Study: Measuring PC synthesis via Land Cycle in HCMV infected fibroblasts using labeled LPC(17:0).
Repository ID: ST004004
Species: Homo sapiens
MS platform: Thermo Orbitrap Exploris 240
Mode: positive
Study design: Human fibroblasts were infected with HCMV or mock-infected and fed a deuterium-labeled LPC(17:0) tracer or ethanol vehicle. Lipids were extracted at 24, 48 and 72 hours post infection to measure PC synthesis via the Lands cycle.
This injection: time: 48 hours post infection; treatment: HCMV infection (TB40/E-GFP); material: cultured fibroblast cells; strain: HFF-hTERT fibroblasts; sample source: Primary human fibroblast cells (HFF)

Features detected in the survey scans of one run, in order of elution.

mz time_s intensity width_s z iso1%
992.8625 712 1.3e5 5 1 74
964.8311 712 1.0e5 9 1 90
507.3654 712 6.8e4 28 - -
493.2583 712 5.7e4 4 - -
918.8470 713 6.0e5 7 1 71
927.7393 713 4.3e5 5 1 51
890.8154 713 4.3e5 8 1 50
943.7140 713 8.2e4 3 - -
779.5467 713 7.0e4 3 - -
490.3889 713 5.3e4 7 - -
810.7534 714 4.8e5 9 1 77
894.8469 714 3.2e5 5 1 57
886.7842 714 1.5e5 18 1 87
815.7096 714 9.1e4 3 - -
258.2701 714 8.1e4 48 - -
451.3610 714 6.9e4 33 - -
1345.1608 714 5.7e4 5 - -
678.3630 714 5.3e4 11 - -
546.3595 714 5.2e4 16 - -
743.6440 715 6.4e5 5 1 62
692.6337 715 5.4e5 5 1 53
697.5889 715 5.4e5 5 1 58
776.7273 715 5.2e5 4 1 56
798.7112 715 4.2e5 5 1 52
772.6955 715 3.7e5 5 1 68
1420.1890 715 3.6e5 3 - -
1370.1737 715 3.4e5 4 1 119
1415.2331 715 2.9e5 3 - -
789.5755 715 2.2e5 5 1 47
699.6067 715 1.9e5 6 - -
730.6490 715 1.8e5 5 1 64
931.8499 715 1.8e5 10 - -
1422.1959 715 1.7e5 3 - -
728.6335 715 1.0e5 4 - -
752.5579 715 8.4e4 8 - -
772.6596 715 8.4e4 7 - -
683.3183 715 8.0e4 28 - -
399.3661 715 7.5e4 8 - -
806.5658 715 6.7e4 4 - -
787.6033 715 6.5e4 12 - -
